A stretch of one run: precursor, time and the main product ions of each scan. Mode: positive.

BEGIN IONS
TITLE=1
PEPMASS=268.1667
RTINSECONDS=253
212.1089 2
200.1012 1
199.0938 2
198.0889 9
186.0906 10
185.0827 45
184.0754 100
183.0667 2
173.0811 4
172.0753 19
169.0810 1
168.0786 9
160.0727 3
159.0668 36
158.0582 2
END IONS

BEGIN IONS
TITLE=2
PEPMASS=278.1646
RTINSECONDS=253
276.1608 28
275.1811 4
242.1578 1
230.1174 2
217.1049 1
216.0997 2
203.0886 2
202.0852 17
192.0629 1
190.0780 1
189.0760 5
188.0704 12
179.0494 1
178.0483 2
177.0646 2
176.0644 7
175.0620 100
174.9872 1
174.0565 3
161.0707 1
160.0683 1
159.0657 2
148.0712 1
147.0674 7
146.0598 9
132.0411 1
END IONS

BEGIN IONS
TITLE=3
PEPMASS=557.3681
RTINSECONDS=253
458.2300 4
401.1168 5
388.7162 9
300.1933 6
299.2156 5
298.2227 8
296.1945 6
289.1994 18
288.1942 47
287.1844 18
286.1791 88
284.1879 6
275.8206 4
274.2772 5
274.1793 24
273.2053 15
272.2014 91
271.1859 23
270.1871 100
263.0257 7
249.0336 4
227.1073 7
190.9602 8
186.0855 6
185.0852 10
162.0614 9
159.0645 9
102.0527 6
END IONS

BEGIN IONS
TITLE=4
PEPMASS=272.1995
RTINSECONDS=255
272.2029 100
270.1870 41
214.1234 1
199.0948 1
198.0918 3
188.0708 1
187.0922 1
186.0878 7
185.0821 12
184.0758 34
183.0660 1
175.0609 3
174.0862 1
173.0807 5
172.0757 24
170.0625 1
168.0810 4
162.0584 1
161.0733 1
160.0705 5
159.0682 48
158.0587 1
145.0508 1
130.0638 1
END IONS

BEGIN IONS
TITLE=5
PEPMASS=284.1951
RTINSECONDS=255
284.1987 32
240.1355 20
227.1249 4
226.1267 13
212.1023 16
210.0930 6
202.0892 5
200.0970 4
199.0975 20
198.0897 100
196.0729 5
188.0681 11
186.0588 28
185.0777 20
184.0763 92
183.0666 33
176.0692 16
175.0604 18
174.0569 8
173.0830 5
172.0754 36
170.0863 4
162.0544 16
160.0722 15
159.0671 81
158.0594 31
156.0756 4
146.0607 13
END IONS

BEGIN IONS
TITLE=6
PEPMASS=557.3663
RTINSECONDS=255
463.4434 3
418.9926 3
418.7448 6
413.4788 4
348.9218 3
341.0724 4
334.1273 3
303.0121 5
300.1977 5
298.2165 17
289.1998 9
288.1989 62
287.1906 18
286.1799 46
285.2042 5
284.1995 11
274.1808 6
273.2039 8
272.2012 68
271.1914 20
270.1842 100
269.1812 3
263.1291 3
199.1228 3
185.0858 11
184.0767 5
156.0835 3
144.0455 4
END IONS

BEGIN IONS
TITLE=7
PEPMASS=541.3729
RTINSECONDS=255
519.0705 2
487.0926 2
481.0622 2
441.1588 2
437.2715 2
386.9713 1
385.1052 1
360.1311 2
288.1889 2
284.2000 2
277.1560 2
274.1716 2
273.2095 7
272.8536 2
272.2030 66
271.1895 21
270.1859 100
268.1781 4
247.0469 2
231.9065 1
200.1045 2
186.0855 2
182.2104 2
174.1651 2
172.0819 1
162.0645 1
155.9800 1
146.0260 2
END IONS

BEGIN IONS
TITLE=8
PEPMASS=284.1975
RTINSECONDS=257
284.2009 34
268.1736 8
240.1352 16
226.1211 10
212.1077 27
210.0942 7
202.0868 7
200.1042 7
199.0964 14
198.0894 100
196.0711 12
188.0694 18
186.0614 11
185.0805 17
184.0747 96
183.0678 22
176.0680 18
175.0601 32
174.0549 24
173.0823 7
172.0763 43
162.0531 36
160.0733 30
159.0663 98
158.0586 44
146.0594 18
145.0526 8
144.0462 5
END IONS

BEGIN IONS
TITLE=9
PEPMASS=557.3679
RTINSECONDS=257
316.8102 2
315.2126 2
300.1892 2
298.2149 4
289.1985 6
288.1958 49
287.1837 12
286.1796 54
285.2146 3
284.3003 2
284.1951 3
273.2028 10
272.1982 73
271.1883 17
270.1865 100
269.1640 2
221.0956 2
198.0882 2
197.1218 2
186.0765 2
176.0594 2
174.0523 2
166.0894 2
160.0742 2
159.0677 6
158.0564 2
146.0874 2
143.0906 2
END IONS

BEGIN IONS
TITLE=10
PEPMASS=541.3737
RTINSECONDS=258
484.1281 1
440.9842 1
398.9235 2
391.1953 1
351.2828 2
342.2383 2
326.2394 1
321.9706 1
300.1862 1
289.1898 2
288.1888 2
287.1807 1
286.1791 6
274.1889 1
273.2036 9
272.2018 63
271.1877 14
270.1862 100
268.1755 2
258.1511 2
255.1866 1
234.0466 1
196.0762 1
185.0822 1
175.0628 1
173.0840 2
172.0900 1
160.0823 1
END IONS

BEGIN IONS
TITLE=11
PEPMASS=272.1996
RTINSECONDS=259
272.2024 100
270.1867 33
199.0928 1
198.0914 2
187.0948 1
186.0886 4
185.0815 12
184.0753 27
175.0617 2
173.0797 4
172.0751 21
169.0832 1
168.0796 3
161.0739 1
160.0707 4
159.0677 41
158.0581 1
146.0595 1
130.0644 1
END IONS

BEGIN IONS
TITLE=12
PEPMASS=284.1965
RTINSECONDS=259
284.1994 27
268.1704 5
254.1557 6
240.1373 11
226.1252 15
212.1048 14
202.0866 5
199.0970 7
198.0916 100
196.0761 4
188.0720 7
186.0568 25
185.0812 26
184.0750 84
183.0679 21
176.0687 7
175.0607 15
174.0515 12
172.0738 43
170.0605 5
162.0548 24
160.0720 11
159.0659 43
158.0583 31
156.0788 7
146.0583 14
145.0511 4
130.0641 7
END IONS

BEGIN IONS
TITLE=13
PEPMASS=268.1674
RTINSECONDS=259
199.0969 4
198.0910 10
186.0889 13
185.0828 49
184.0757 100
183.0639 3
173.0807 4
172.0757 17
170.0596 1
168.0809 12
160.0722 3
159.0674 30
158.0579 2
END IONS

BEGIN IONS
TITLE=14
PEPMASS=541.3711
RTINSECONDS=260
517.1983 2
465.1323 2
442.4580 2
339.1911 3
292.0695 2
288.1920 8
287.1881 2
286.1800 9
284.1947 2
274.2038 2
273.2066 18
272.1993 99
272.0804 2
271.1868 15
270.8691 2
270.1845 100
265.0866 2
258.1408 2
235.9521 2
186.0804 3
185.0702 1
172.0734 3
END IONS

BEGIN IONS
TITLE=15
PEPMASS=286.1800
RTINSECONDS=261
286.1814 100
240.1370 6
226.1225 6
212.1065 10
202.0842 3
199.0954 12
198.0914 61
196.0770 3
188.0695 4
186.0826 10
185.0811 11
184.0752 59
183.0687 18
176.0693 4
175.0622 11
174.0546 5
173.0801 5
172.0750 22
171.0662 3
162.0536 16
160.0721 6
159.0672 59
158.0590 16
156.0784 4
146.0578 4
145.0504 3
132.0441 3
130.0630 4
END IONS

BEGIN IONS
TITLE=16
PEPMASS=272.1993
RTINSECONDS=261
272.2023 100
270.1864 47
200.0993 1
199.0950 2
198.0899 3
187.0898 1
186.0879 6
185.0820 11
184.0751 24
183.0658 1
175.0615 2
174.0844 1
173.0797 4
172.0754 18
170.0556 1
168.0814 3
160.0703 5
159.0673 43
158.0592 3
145.0473 1
130.0636 1
END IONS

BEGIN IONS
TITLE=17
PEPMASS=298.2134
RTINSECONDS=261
298.2167 100
296.1994 9
278.8988 2
230.1431 2
228.1458 2
227.1263 2
225.1080 2
216.0984 5
212.1091 3
200.1009 2
199.0934 3
198.0910 7
189.0797 3
188.0708 3
186.0873 4
185.0826 3
184.0723 8
183.0717 2
173.0791 14
172.0750 46
170.0892 2
168.0776 2
162.0563 3
161.0724 2
160.0761 8
159.0650 27
158.0574 3
130.0585 2
END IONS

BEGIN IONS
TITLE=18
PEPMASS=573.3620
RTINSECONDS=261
289.1980 4
288.1945 37
287.1836 22
286.1805 100
284.1972 2
198.0849 1
184.0720 1
162.0556 2
159.0723 1
END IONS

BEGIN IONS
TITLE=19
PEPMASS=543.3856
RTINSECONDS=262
470.2603 2
463.0863 3
442.4581 2
421.9462 3
412.1316 3
379.2110 3
377.9832 2
361.1234 3
289.2008 3
288.1961 4
287.1730 2
286.1803 40
285.2090 2
274.2041 2
273.2042 21
272.1998 92
271.1884 25
270.1849 100
269.2646 2
260.1286 3
244.1688 2
240.1417 3
231.0917 3
186.0593 2
174.0692 3
172.0651 3
160.0743 8
95.0118 2
END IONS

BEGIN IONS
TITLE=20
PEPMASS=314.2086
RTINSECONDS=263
314.2097 100
312.1950 7
296.1977 11
261.9305 5
260.0564 4
230.1191 4
226.1217 5
224.1073 6
216.0979 7
202.0864 5
199.0936 6
198.0887 26
196.0721 7
188.0704 22
186.0786 8
185.0851 11
184.0732 25
183.0675 5
176.0670 14
175.0626 11
174.0507 14
173.0688 5
172.0739 43
162.0588 6
160.0716 16
159.0670 73
158.0583 26
146.0573 8
END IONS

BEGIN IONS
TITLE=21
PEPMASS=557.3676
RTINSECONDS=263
448.0393 2
383.7298 3
359.0426 3
323.2871 3
305.9786 3
300.1750 2
299.2040 2
298.2174 4
292.1674 2
289.2023 14
288.1956 78
287.1825 3
286.1782 12
285.2037 2
284.2019 4
273.2013 8
272.1989 68
271.1880 11
270.7149 2
270.1861 100
243.2729 3
235.1889 2
231.1012 1
217.1139 2
201.0856 2
186.0504 3
174.0522 1
156.0752 2
END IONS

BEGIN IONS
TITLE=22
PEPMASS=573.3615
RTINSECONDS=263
554.3278 3
314.2104 4
312.9531 3
310.1629 5
300.1949 5
299.2272 3
298.2117 10
297.2117 3
289.1978 15
288.1978 100
287.1817 7
286.1778 30
285.2037 3
284.2040 13
274.1816 3
273.2115 3
272.1990 7
271.2028 3
260.1592 6
258.0353 3
250.1812 3
226.2528 3
224.1007 4
192.0272 3
187.0516 4
178.0355 3
163.0556 4
162.0479 5
END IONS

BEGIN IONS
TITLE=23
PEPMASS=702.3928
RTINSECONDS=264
547.3863 4
494.8597 5
437.1774 11
416.1394 8
409.2916 5
407.2414 5
377.1653 7
368.3417 6
297.6954 5
289.2008 4
289.0163 7
288.1977 100
287.1804 8
286.1812 31
270.1856 6
225.0272 7
203.0271 4
END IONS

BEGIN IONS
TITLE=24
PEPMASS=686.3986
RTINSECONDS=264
605.6166 7
437.2174 6
402.1508 10
379.1610 5
299.1048 7
273.2104 16
272.2956 5
272.1967 52
271.1945 6
270.1880 100
263.0769 10
250.0703 11
197.0412 8
191.0127 6
168.9769 6
153.0087 6
121.0184 6
END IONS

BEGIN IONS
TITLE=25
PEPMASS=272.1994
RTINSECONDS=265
272.2025 100
270.1870 43
214.1206 1
199.0947 1
198.0901 3
188.0700 1
187.0929 1
186.0888 5
185.0825 12
184.0758 34
176.0686 1
175.0620 6
174.0827 1
173.0812 4
172.0754 20
169.0845 1
168.0810 4
161.0732 1
160.0707 4
159.0677 40
158.0583 1
147.0663 1
146.0609 1
145.0511 1
130.0636 1
END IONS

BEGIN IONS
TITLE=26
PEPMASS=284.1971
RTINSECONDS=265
284.2003 100
268.1570 5
240.1320 7
226.1185 9
214.1141 8
212.1084 15
202.0892 6
199.0915 7
198.0911 36
188.0692 15
186.0588 34
185.0822 14
184.0754 38
183.0614 12
176.0676 10
175.0617 30
174.0587 9
173.0792 16
172.0754 40
170.0610 4
162.0524 12
160.0710 10
159.0664 87
158.0613 9
147.0657 7
146.0578 28
145.0525 5
130.0669 10
END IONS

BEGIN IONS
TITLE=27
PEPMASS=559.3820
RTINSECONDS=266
545.6582 3
443.2897 2
300.2084 2
290.2013 2
289.1984 12
288.1960 100
286.3246 2
286.1860 9
285.1962 3
284.1981 3
276.1485 2
274.1667 2
274.0025 2
273.2046 14
272.2001 78
271.7177 2
271.1901 10
270.1877 68
220.9346 2
202.0838 2
186.0766 2
185.0894 3
184.0822 2
173.0950 2
172.0734 2
162.0512 4
158.9553 2
144.0377 3
END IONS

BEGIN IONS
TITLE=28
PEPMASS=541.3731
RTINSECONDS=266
273.2043 7
272.2000 43
271.1901 14
270.1853 100
185.0837 2
END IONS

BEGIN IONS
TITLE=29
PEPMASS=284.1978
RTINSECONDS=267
284.1999 82
240.1318 4
214.1117 2
212.1032 5
200.1036 4
199.0953 6
198.0912 30
189.0742 2
188.0668 15
186.0587 32
185.0808 4
184.0744 29
183.0643 5
176.0685 6
175.0603 24
174.0497 6
173.0796 7
172.0739 36
162.0546 5
161.0780 2
160.0729 17
159.0668 100
158.0619 3
157.0883 2
147.0638 6
146.0607 6
130.0659 8
115.0497 2
END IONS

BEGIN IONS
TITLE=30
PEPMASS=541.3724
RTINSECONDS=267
273.2041 10
272.2019 100
271.1888 10
270.1859 56
END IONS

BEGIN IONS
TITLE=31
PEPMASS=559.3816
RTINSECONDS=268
537.0712 1
427.3447 1
290.2022 2
289.1988 12
288.1950 51
286.1830 3
285.2116 1
284.2037 1
274.2098 2
273.2050 15
272.1989 100
271.1852 8
270.1839 25
225.8888 1
185.0829 1
159.0704 1
END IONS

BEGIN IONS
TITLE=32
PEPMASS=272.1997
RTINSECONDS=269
272.2013 100
270.1848 17
198.0919 1
189.0715 1
188.0710 1
186.0866 2
185.0802 5
184.0737 14
175.0616 4
173.0811 4
172.0749 19
168.0795 1
161.0702 1
160.0703 4
159.0672 34
158.0566 2
147.0676 1
145.0522 1
END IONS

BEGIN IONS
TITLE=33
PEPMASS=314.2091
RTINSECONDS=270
314.2119 100
296.1983 13
230.1198 5
226.1187 4
217.0932 4
216.1039 6
212.1070 10
210.0933 5
199.0956 6
198.0914 19
196.0762 9
188.0688 7
186.0893 7
185.0833 7
184.0756 22
183.0681 6
176.0674 4
175.0621 20
174.0568 7
173.0802 9
172.0744 56
162.0541 25
160.0718 14
159.0662 70
158.0589 16
146.0593 5
144.0438 4
132.0457 5
END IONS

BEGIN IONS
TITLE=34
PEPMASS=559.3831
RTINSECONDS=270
471.0485 2
423.0860 2
366.0458 1
365.3875 1
355.0443 2
341.2251 2
340.0369 1
299.2207 1
298.2185 2
290.9813 1
290.2033 2
289.1966 15
288.1951 100
286.1720 4
274.2083 2
273.2039 13
272.2027 80
271.1898 10
270.1845 52
269.1391 2
260.1697 1
226.2530 1
197.1309 1
173.1045 1
172.0734 2
162.0595 2
161.0759 2
160.0743 1
END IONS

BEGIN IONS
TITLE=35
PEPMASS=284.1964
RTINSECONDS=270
284.1985 37
270.1819 6
226.1210 4
214.1159 3
212.1083 4
202.0903 4
201.0800 5
200.1006 4
198.0884 20
188.0704 13
186.0651 30
185.0817 5
184.0726 35
176.0698 9
175.0595 23
174.0562 8
173.0789 7
172.0741 34
168.0826 3
162.0560 22
160.0760 3
159.0671 100
158.0602 14
156.0833 4
147.0628 7
146.0589 12
144.0405 5
133.0486 5
END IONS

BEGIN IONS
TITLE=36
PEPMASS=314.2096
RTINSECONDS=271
314.2128 100
296.2012 15
230.1142 5
226.1174 4
224.1069 4
216.1037 13
212.1055 7
210.0890 6
202.0861 6
200.1068 4
198.0896 11
196.0737 6
188.0696 11
186.0887 6
185.0827 4
184.0755 24
183.0660 4
176.0685 6
175.0623 17
174.0548 9
173.0792 10
172.0752 43
162.0558 13
160.0728 11
159.0672 68
158.0607 12
146.0542 5
130.0640 4
END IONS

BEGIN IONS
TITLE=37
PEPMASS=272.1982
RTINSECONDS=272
272.2015 100
270.1866 30
200.1019 1
198.0918 2
189.0784 1
188.0711 1
187.0869 1
186.0858 5
185.0807 11
184.0744 23
176.0662 1
175.0620 5
173.0814 2
172.0752 21
170.0601 1
169.0871 1
168.0816 3
161.0773 1
160.0720 5
159.0681 27
158.0572 2
147.0662 1
146.0589 2
145.0523 1
132.0726 1
131.0710 1
130.0644 1
END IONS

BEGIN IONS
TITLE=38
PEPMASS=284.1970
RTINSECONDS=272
284.1998 83
226.1189 4
214.0838 8
212.1105 7
202.0880 7
201.0773 10
200.0718 15
198.0923 30
188.0705 28
187.0830 6
186.0542 98
185.0833 23
184.0746 32
176.0599 11
175.0613 100
174.0558 8
173.0793 7
172.0718 19
168.0756 11
162.0529 4
160.0722 12
159.0674 44
158.0566 4
156.0782 6
147.0694 8
146.0616 21
144.0417 5
130.0659 8
END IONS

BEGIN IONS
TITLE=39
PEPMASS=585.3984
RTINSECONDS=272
347.1380 3
315.2064 8
314.2142 19
313.3822 3
313.1263 4
312.1954 7
299.2219 24
298.2177 100
297.1975 9
296.2060 19
289.2006 7
288.1995 19
286.1941 4
281.1282 3
279.1545 3
274.1820 5
272.1977 11
271.1927 5
270.1900 10
257.9641 3
212.0999 3
200.0683 3
199.0903 4
182.0556 3
172.0771 5
167.0768 3
161.0840 4
160.0663 3
END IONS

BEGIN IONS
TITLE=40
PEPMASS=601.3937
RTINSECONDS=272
581.2405 5
544.2896 3
315.2167 31
314.2130 100
312.1902 9
302.2082 5
300.1861 4
299.2240 4
298.2240 8
296.3336 3
296.2020 3
289.2040 6
288.1938 29
286.2303 5
285.2041 5
280.1138 4
271.9490 4
245.1227 3
243.2807 4
242.1809 4
241.1504 5
214.0912 4
198.0718 6
186.0594 5
174.0524 3
162.0226 4
END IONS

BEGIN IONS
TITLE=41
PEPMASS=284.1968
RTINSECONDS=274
284.1988 100
268.1677 6
212.1055 9
202.0876 17
201.0822 6
200.0723 11
199.0908 6
198.0863 17
197.0774 7
192.0608 5
189.0796 6
188.0710 36
186.0565 93
185.0808 26
184.0744 69
183.0619 6
176.0636 15
175.0604 96
174.0546 40
172.0746 41
159.0690 54
156.0755 7
147.0659 16
146.0598 37
130.0632 6
118.0638 5
115.0772 4
111.0313 5
END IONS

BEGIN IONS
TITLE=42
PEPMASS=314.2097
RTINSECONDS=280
314.2127 100
312.1944 11
296.2008 8
224.1059 4
216.1015 4
212.1055 4
210.0914 12
200.0960 4
199.0968 6
198.0902 24
197.0766 4
196.0747 11
188.0690 13
186.0887 10
185.0810 19
184.0753 54
183.0672 10
176.0686 10
175.0614 19
174.0553 4
173.0797 7
172.0761 41
162.0537 20
160.0724 17
159.0663 63
158.0589 18
146.0569 6
130.0641 3
END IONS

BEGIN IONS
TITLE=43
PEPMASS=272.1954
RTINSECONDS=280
272.1993 100
270.1860 51
201.0704 2
200.0774 5
199.0959 3
188.0779 6
186.0629 11
185.0799 19
184.0739 24
175.0611 20
174.0576 3
173.9684 2
173.0819 6
172.0729 14
167.0768 3
161.0436 2
160.0679 12
159.0672 50
153.0641 3
147.0676 2
146.0568 2
120.0459 3
104.0455 3
77.0353 2
END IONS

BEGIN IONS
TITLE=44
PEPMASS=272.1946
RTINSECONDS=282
270.1874 57
268.1679 4
254.2919 6
238.1312 6
226.1192 7
210.0998 9
209.9747 8
201.0706 7
198.0871 11
188.0691 9
187.0957 8
186.0662 21
185.0816 9
184.0739 50
176.0683 11
175.0632 20
173.0908 6
172.0723 33
169.0851 5
168.0754 5
160.0732 14
159.0667 100
147.0600 8
146.0569 6
133.0488 6
130.0622 5
END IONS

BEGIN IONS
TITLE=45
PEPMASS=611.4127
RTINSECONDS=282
599.8750 3
523.8452 3
370.3640 3
326.1941 3
316.2189 6
315.2114 28
314.2122 89
314.1052 3
312.1964 3
300.2139 4
299.2216 34
298.2188 100
297.3347 5
297.2035 7
296.3293 3
296.1974 20
291.0470 3
288.1997 3
286.1807 3
256.1248 4
228.1365 3
203.1003 3
201.1248 3
195.0337 3
188.0734 6
174.0843 3
132.0435 3
117.0687 4
END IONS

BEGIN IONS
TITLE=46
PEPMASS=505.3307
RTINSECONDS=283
505.3279 4
419.1495 5
340.3197 4
331.1399 4
321.1255 3
314.1956 4
310.9500 4
258.0872 4
189.1502 6
173.1624 6
171.1368 51
154.1264 6
153.1267 100
136.1175 17
135.1140 38
107.0909 4
101.0572 3
97.0670 15
END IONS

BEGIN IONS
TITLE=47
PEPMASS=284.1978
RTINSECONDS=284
284.2013 73
268.1570 3
214.0977 2
202.0861 9
201.0772 5
200.0722 14
198.0875 5
189.0750 6
188.0694 18
187.0638 7
186.0554 100
185.0808 19
184.0755 45
176.0711 4
175.0617 59
174.0564 8
173.0830 4
172.0765 22
168.0784 5
160.0722 3
159.0671 31
158.0568 2
147.0658 11
146.0582 15
145.0510 3
132.0484 2
130.0603 2
118.0668 2
END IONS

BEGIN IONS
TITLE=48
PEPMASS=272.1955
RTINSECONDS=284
272.1995 100
270.1899 32
258.1790 5
217.0672 3
214.1118 4
200.0683 5
199.0598 3
198.0977 3
188.0678 7
187.0518 4
186.0782 5
185.0856 8
184.0746 21
183.0717 4
176.0774 3
175.0627 16
172.0758 21
165.8513 3
162.0968 4
160.0694 4
159.0674 15
148.0664 3
146.0567 5
145.0493 3
129.0646 3
END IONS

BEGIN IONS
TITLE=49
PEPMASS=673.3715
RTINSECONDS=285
581.9320 10
555.2292 8
534.0474 7
528.3620 8
527.3181 24
503.2412 40
501.2045 8
409.1865 8
391.2712 9
382.2707 26
381.2648 100
373.1533 12
364.9856 10
357.1877 21
333.1212 13
331.1742 8
315.1115 58
313.1351 18
313.0437 10
293.1273 7
288.1898 11
257.1047 10
243.2732 8
211.1295 14
189.0710 8
171.0692 8
124.9914 8
98.9726 12
END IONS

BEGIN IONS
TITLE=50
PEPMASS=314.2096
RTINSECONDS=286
314.2123 100
312.2296 20
296.2002 5
245.1065 3
240.1381 3
216.1009 6
212.1039 2
202.0853 3
200.0998 3
199.0988 2
198.0888 18
196.0758 4
188.0704 13
186.0859 5
185.0843 4
184.0737 14
183.0625 3
176.0674 7
175.0607 24
174.0522 10
173.0795 4
172.0759 20
162.0517 7
160.0721 6
159.0660 34
158.0574 7
147.0667 3
146.0584 8
END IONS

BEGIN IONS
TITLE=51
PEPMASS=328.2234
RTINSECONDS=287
328.2271 100
326.1912 18
310.2191 19
269.7667 13
231.1109 13
230.1236 17
225.1157 15
200.1062 16
198.0890 45
187.0867 22
186.0914 29
184.0794 28
176.0704 15
175.0661 15
173.0808 13
172.0729 95
162.0526 21
160.0703 23
159.0646 35
158.0555 28
156.0753 13
147.0288 13
146.0334 20
145.0492 15
130.0610 12
100.0024 15
83.0793 14
83.0386 16
END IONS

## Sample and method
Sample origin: Pseudomonas aeruginosa
MS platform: microTOF LC
Preparation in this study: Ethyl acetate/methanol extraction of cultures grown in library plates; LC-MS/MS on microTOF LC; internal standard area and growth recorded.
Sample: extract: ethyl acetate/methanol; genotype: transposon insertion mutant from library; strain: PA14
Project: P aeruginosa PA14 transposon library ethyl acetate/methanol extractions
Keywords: proteomics
